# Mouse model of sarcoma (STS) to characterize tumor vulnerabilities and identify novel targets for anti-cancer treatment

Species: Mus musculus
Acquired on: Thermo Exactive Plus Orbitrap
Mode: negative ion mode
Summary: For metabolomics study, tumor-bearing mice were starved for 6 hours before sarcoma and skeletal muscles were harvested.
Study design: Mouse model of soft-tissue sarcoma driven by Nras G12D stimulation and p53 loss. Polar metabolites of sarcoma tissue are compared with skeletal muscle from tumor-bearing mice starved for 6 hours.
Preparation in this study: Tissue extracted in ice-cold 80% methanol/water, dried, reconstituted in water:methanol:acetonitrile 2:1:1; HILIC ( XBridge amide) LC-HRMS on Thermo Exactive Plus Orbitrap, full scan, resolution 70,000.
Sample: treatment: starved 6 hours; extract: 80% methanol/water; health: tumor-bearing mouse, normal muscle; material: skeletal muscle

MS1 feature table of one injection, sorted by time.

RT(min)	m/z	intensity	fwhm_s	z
7.81	946.168	1.2e5	6	-
7.81	210.017	9.9e4	5	-
7.81	288.051	9.2e4	14	-
7.83	459.031	3.1e5	6	-
7.83	523.999	2.5e5	8	-
7.83	738.142	2.3e5	5	-
7.83	216.028	1.7e5	8	-
7.83	476.959	1.6e5	9	-
7.83	616.083	1.4e5	5	-
7.83	684.026	1.2e5	7	-
7.83	508.012	1.1e5	14	-
7.83	581.118	1.1e5	6	-
7.83	447.032	1.0e5	6	-
7.83	477.042	9.6e4	6	-
7.83	535.047	9.0e4	8	-
7.85	129.765	2.5e5	6	-
7.85	399.011	1.9e5	6	-
7.85	260.011	1.6e5	7	-
7.85	566.107	1.5e5	10	-
7.85	489.041	1.5e5	5	-
7.85	518.068	1.2e5	3	-
7.85	487.100	1.1e5	6	-
7.85	547.121	1.0e5	6	-
7.85	235.130	1.0e5	5	-
7.85	109.977	9.0e4	7	-
7.85	161.045	9.0e4	10	-
7.85	349.018	8.5e4	5	-
7.85	131.035	1.9e4	6	-
7.87	606.086	2.6e5	7	-
7.87	599.019	2.5e5	5	-
7.87	801.067	2.4e5	5	-
7.87	557.010	2.1e5	6	-
7.87	203.067	2.0e5	7	-
7.87	622.154	1.9e5	5	-
7.87	639.014	1.8e5	6	-
7.87	281.004	1.8e5	6	-
7.87	394.956	1.6e5	8	-
7.87	871.179	1.3e5	5	-
7.87	341.014	1.1e5	6	-
7.87	423.023	8.4e4	5	-
